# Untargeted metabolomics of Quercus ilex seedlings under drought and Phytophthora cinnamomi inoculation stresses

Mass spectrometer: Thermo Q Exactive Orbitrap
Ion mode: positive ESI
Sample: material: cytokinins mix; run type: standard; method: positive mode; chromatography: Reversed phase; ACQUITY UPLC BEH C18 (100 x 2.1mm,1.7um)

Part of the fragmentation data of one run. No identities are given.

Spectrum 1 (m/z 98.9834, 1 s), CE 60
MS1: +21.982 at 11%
{"x": [98.984, 80.973, 62.963], "intensity": [100, 2, 1]}

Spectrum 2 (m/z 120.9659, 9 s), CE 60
{"x": [84.960, 56.965, 102.970, 97.007, 111.023, 78.997, 91.054, 103.054, 105.045, 93.070], "intensity": [100, 24, 14, 9, 6, 4, 2, 2, 2, 2]}

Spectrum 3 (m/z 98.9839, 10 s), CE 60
{"x": [98.984, 80.973, 62.963], "intensity": [100, 4, 1]}

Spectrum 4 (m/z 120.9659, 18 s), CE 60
{"x": [84.960, 56.965, 102.970, 97.007, 111.023, 78.997, 105.044, 65.038, 93.070], "intensity": [100, 25, 15, 6, 5, 4, 3, 2, 2]}

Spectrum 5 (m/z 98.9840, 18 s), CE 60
{"x": [98.984, 80.973, 62.963], "intensity": [100, 3, 1]}

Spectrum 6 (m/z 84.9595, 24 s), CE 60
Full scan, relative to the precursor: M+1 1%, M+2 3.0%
{"x": [56.965, 84.960, 71.952], "intensity": [100, 69, 5]}

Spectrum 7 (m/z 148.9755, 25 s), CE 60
{"x": [84.960, 78.997, 97.008, 56.965, 111.023, 125.002, 102.970, 60.986, 106.992, 55.934, 139.018, 71.929, 121.008, 72.937], "intensity": [100, 25, 22, 21, 17, 11, 10, 7, 7, 6, 6, 4, 4, 4]}

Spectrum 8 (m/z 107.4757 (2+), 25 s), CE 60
{"x": [68.952, 107.476, 77.957, 98.471, 116.481, 89.465, 154.907], "intensity": [100, 7, 5, 5, 4, 3, 2]}

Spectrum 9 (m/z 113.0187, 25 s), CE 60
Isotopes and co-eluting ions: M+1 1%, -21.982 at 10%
{"x": [99.003, 113.018, 78.997, 97.007, 111.023, 80.993, 60.987, 93.012, 67.952, 95.007, 67.055, 92.993, 111.003, 53.940], "intensity": [100, 97, 43, 40, 30, 26, 23, 6, 4, 4, 3, 3, 3, 2]}

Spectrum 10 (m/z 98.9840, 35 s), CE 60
{"x": [98.984, 80.973, 62.963], "intensity": [100, 4, 1]}

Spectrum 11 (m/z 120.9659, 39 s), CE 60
{"x": [84.960, 56.965, 102.970, 97.007, 111.023, 78.997, 103.054, 65.038, 91.054, 95.049, 107.001, 93.070, 105.045, 88.953], "intensity": [100, 27, 12, 10, 8, 5, 4, 3, 3, 3, 3, 3, 3, 3]}

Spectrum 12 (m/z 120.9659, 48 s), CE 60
{"x": [84.960, 56.965, 102.970, 97.008, 111.023, 78.997, 94.040, 93.070, 88.952, 88.990, 107.001, 103.054, 60.986, 105.045], "intensity": [100, 26, 13, 10, 8, 5, 4, 3, 3, 3, 2, 2, 2, 2]}

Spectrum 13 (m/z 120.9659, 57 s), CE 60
{"x": [84.960, 56.965, 102.970, 97.007, 78.997, 111.023, 60.987, 105.045, 65.039], "intensity": [100, 25, 13, 7, 5, 4, 2, 2, 2]}

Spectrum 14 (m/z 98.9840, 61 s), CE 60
{"x": [98.984, 80.973, 62.963], "intensity": [100, 4, 1]}

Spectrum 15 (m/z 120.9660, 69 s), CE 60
{"x": [84.960, 56.965, 102.970, 97.008, 111.023, 78.997, 107.001, 60.987, 88.952, 105.045], "intensity": [100, 26, 12, 8, 6, 4, 3, 2, 2, 2]}

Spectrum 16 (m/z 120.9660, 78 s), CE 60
{"x": [84.960, 56.965, 102.970, 97.007, 111.023, 78.997, 88.952], "intensity": [100, 26, 13, 8, 5, 3, 2]}

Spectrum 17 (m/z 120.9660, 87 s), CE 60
{"x": [84.960, 56.965, 102.970, 97.008, 111.023, 78.997, 107.000, 70.942, 88.952, 93.070, 105.044], "intensity": [100, 27, 13, 8, 7, 4, 3, 2, 2, 2, 2]}

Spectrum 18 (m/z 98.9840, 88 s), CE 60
{"x": [98.984, 80.973, 62.963], "intensity": [100, 4, 1]}

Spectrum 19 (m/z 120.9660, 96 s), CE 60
{"x": [84.960, 56.965, 102.970, 97.008, 111.023, 78.997, 107.001, 88.952, 70.942, 103.054], "intensity": [100, 27, 12, 11, 7, 4, 3, 3, 2, 2]}

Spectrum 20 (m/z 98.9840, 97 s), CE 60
{"x": [98.984, 80.973, 62.963], "intensity": [100, 3, 1]}

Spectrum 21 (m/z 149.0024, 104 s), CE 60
{"x": [84.960, 55.934, 97.007, 111.023, 78.997, 56.965, 125.002, 72.937, 90.948, 119.950, 71.929, 91.955, 102.970, 106.992], "intensity": [100, 57, 50, 34, 33, 23, 19, 12, 11, 10, 10, 9, 9, 9]}

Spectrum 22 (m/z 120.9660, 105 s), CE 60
{"x": [84.960, 56.965, 102.970, 97.008, 111.023, 78.997, 88.952, 107.001, 88.990, 105.045], "intensity": [100, 24, 14, 8, 6, 5, 3, 3, 2, 2]}

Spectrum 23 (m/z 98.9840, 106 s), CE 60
{"x": [98.984, 80.973, 62.963], "intensity": [100, 3, 1]}

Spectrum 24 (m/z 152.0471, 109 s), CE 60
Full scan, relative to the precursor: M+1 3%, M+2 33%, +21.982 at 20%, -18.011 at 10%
{"x": [58.065, 152.047, 59.073, 84.960, 97.008, 111.024, 56.965, 55.935, 106.964, 88.952, 58.943, 53.939, 102.970, 78.997], "intensity": [100, 78, 55, 33, 12, 12, 7, 7, 7, 6, 6, 6, 6, 6]}

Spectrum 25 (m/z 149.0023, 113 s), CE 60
{"x": [84.960, 55.934, 97.007, 111.023, 78.997, 56.965, 125.002, 102.970, 90.948, 71.929, 72.937, 91.955, 106.992, 119.950], "intensity": [100, 57, 56, 35, 30, 23, 22, 15, 12, 11, 11, 10, 10, 9]}

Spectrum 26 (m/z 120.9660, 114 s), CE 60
{"x": [84.960, 56.965, 102.970, 97.008, 111.023, 78.997, 107.001, 88.953, 93.070, 88.990, 70.942, 91.054], "intensity": [100, 22, 13, 9, 7, 5, 3, 3, 2, 2, 2, 2]}

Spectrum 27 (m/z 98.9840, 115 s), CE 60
{"x": [98.984, 80.973, 62.963], "intensity": [100, 4, 1]}

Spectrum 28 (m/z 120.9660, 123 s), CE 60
{"x": [84.960, 56.965, 102.970, 97.008, 111.023, 78.997, 70.942], "intensity": [100, 25, 11, 8, 6, 4, 2]}

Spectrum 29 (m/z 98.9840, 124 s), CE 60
{"x": [98.984, 80.973, 62.963], "intensity": [100, 3, 1]}

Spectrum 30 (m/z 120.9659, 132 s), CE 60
{"x": [84.960, 56.965, 102.970, 97.007, 111.023, 78.997, 107.001, 88.952], "intensity": [100, 25, 13, 6, 5, 4, 3, 2]}

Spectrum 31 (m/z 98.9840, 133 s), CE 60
{"x": [98.984, 80.973, 62.963], "intensity": [100, 4, 1]}

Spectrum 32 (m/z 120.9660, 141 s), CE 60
{"x": [84.960, 56.965, 102.970, 97.008, 111.023, 78.997, 93.070, 70.942, 88.952, 88.990], "intensity": [100, 25, 11, 8, 5, 4, 3, 2, 2, 2]}

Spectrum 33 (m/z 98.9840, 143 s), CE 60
{"x": [98.984, 80.973, 62.963], "intensity": [100, 4, 1]}

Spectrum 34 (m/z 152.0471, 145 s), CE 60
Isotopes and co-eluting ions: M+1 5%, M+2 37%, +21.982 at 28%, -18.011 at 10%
{"x": [58.065, 152.047, 59.073, 84.960, 97.007, 111.023, 56.965, 58.943, 78.997, 53.939, 55.934, 106.964, 102.970, 90.948], "intensity": [100, 80, 59, 37, 12, 11, 8, 8, 8, 8, 6, 6, 5, 5]}

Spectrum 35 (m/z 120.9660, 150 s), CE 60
{"x": [84.960, 56.965, 102.970, 97.008, 111.023, 78.997, 107.001, 88.952, 88.990, 70.942, 93.070], "intensity": [100, 26, 13, 10, 7, 5, 3, 3, 3, 2, 2]}

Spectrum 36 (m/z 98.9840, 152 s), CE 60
{"x": [98.984, 80.973, 62.963], "intensity": [100, 4, 1]}

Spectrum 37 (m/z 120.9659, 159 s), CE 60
{"x": [84.960, 56.965, 102.970, 97.007, 111.023, 78.997, 88.952, 91.054], "intensity": [100, 23, 14, 7, 6, 4, 4, 2]}

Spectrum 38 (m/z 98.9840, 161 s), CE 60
{"x": [98.984, 80.973, 62.963], "intensity": [100, 3, 1]}

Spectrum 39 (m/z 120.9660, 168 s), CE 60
{"x": [84.960, 56.965, 102.970, 97.007, 111.023, 78.997, 107.001, 88.952, 70.942], "intensity": [100, 25, 13, 7, 5, 4, 3, 3, 2]}

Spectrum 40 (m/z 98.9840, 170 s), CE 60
{"x": [98.984, 80.973, 62.963], "intensity": [100, 3, 1]}

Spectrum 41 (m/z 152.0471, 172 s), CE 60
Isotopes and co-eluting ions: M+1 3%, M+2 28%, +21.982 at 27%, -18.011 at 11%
{"x": [58.065, 152.047, 59.073, 84.960, 97.008, 111.023, 106.963, 56.965, 102.970, 78.997, 58.943, 55.934, 88.952, 139.018], "intensity": [100, 78, 60, 51, 15, 13, 9, 9, 6, 6, 5, 5, 5, 5]}

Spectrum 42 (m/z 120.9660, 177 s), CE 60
{"x": [84.960, 56.965, 102.970, 97.008, 111.023, 88.952, 78.997, 107.001, 88.990, 70.942], "intensity": [100, 26, 10, 8, 6, 4, 4, 3, 3, 2]}

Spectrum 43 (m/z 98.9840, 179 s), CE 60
{"x": [98.984, 80.973, 62.963], "intensity": [100, 3, 1]}

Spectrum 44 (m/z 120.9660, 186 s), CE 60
{"x": [84.960, 56.965, 102.970, 97.007, 111.023, 88.952, 78.997, 107.000, 88.990, 60.986, 106.963, 70.942], "intensity": [100, 26, 12, 7, 7, 5, 4, 4, 3, 2, 2, 2]}

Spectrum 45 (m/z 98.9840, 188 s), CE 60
{"x": [98.984, 80.973, 62.963], "intensity": [100, 4, 1]}

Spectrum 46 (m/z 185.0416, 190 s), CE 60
{"x": [116.972, 117.980, 58.943, 57.935, 75.945, 102.956, 185.043, 161.970, 106.964, 98.962, 93.956, 143.003, 156.975, 104.948], "intensity": [100, 70, 29, 29, 8, 6, 6, 5, 5, 4, 4, 4, 3, 3]}

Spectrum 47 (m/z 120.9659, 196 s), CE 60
{"x": [84.960, 56.965, 102.970, 97.007, 88.952, 78.997, 111.023, 88.990, 107.001, 70.942], "intensity": [100, 25, 13, 9, 6, 6, 5, 5, 4, 3]}

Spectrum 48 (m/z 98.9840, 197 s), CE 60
{"x": [98.984, 80.973, 62.963], "intensity": [100, 3, 1]}

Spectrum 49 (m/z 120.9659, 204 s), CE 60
{"x": [84.960, 56.965, 102.970, 97.007, 88.952, 111.023, 78.997, 107.000, 106.964, 70.980, 88.990, 57.935, 60.958, 65.038], "intensity": [100, 28, 13, 8, 7, 6, 5, 5, 4, 4, 3, 3, 3, 2]}

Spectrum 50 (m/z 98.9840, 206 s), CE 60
{"x": [98.984, 80.973, 62.963], "intensity": [100, 3, 1]}

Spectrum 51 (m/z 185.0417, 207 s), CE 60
{"x": [116.972, 117.980, 57.935, 58.943, 75.945, 106.964, 161.969, 185.042, 102.956, 93.956, 82.933, 76.953, 153.018, 156.975], "intensity": [100, 81, 30, 29, 11, 9, 8, 8, 6, 5, 4, 4, 4, 4]}

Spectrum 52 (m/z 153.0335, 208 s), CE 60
{"x": [84.960, 111.023, 97.007, 56.965, 78.997, 102.970, 106.963, 88.952, 125.039, 139.018, 58.943, 57.935, 107.001, 65.038], "intensity": [100, 28, 18, 16, 14, 12, 8, 7, 7, 6, 6, 3, 3, 3]}

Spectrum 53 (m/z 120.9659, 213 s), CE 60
{"x": [84.960, 56.965, 102.970, 97.007, 111.023, 88.952, 78.997, 106.963, 88.990, 107.001, 70.980, 57.935, 70.942, 60.958], "intensity": [100, 28, 12, 10, 7, 6, 5, 5, 4, 4, 3, 3, 3, 3]}

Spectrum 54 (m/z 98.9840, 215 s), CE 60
{"x": [98.984, 80.973, 62.963], "intensity": [100, 3, 1]}

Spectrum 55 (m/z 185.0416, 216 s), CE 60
{"x": [116.972, 117.980, 58.943, 57.935, 185.042, 75.945, 106.964, 161.970, 102.956, 93.956, 153.018, 98.961, 76.953, 174.986], "intensity": [100, 78, 38, 32, 11, 10, 10, 7, 7, 5, 5, 4, 4, 4]}

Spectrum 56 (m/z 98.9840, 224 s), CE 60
{"x": [98.984, 80.973, 62.963], "intensity": [100, 3, 1]}

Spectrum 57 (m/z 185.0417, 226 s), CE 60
{"x": [116.972, 117.980, 58.943, 57.935, 75.945, 185.042, 106.964, 161.970, 93.956, 102.956, 88.953, 104.948, 76.953, 98.961], "intensity": [100, 73, 32, 29, 9, 9, 7, 7, 6, 5, 4, 4, 4, 4]}

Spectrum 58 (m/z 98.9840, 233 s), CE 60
{"x": [98.984, 80.973, 62.963], "intensity": [100, 3, 1]}

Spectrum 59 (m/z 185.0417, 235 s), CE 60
{"x": [116.972, 117.980, 58.943, 57.935, 75.945, 106.963, 185.042, 161.970, 102.956, 88.952, 156.975, 93.956, 104.948, 174.985], "intensity": [100, 78, 37, 35, 11, 11, 9, 8, 7, 7, 6, 6, 5, 4]}

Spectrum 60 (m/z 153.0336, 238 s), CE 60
{"x": [84.960, 111.023, 56.965, 97.007, 78.997, 102.970, 88.952, 125.039, 139.018, 106.963, 58.943, 60.986, 88.990, 107.001], "intensity": [100, 26, 16, 16, 12, 12, 10, 7, 6, 6, 5, 4, 3, 3]}
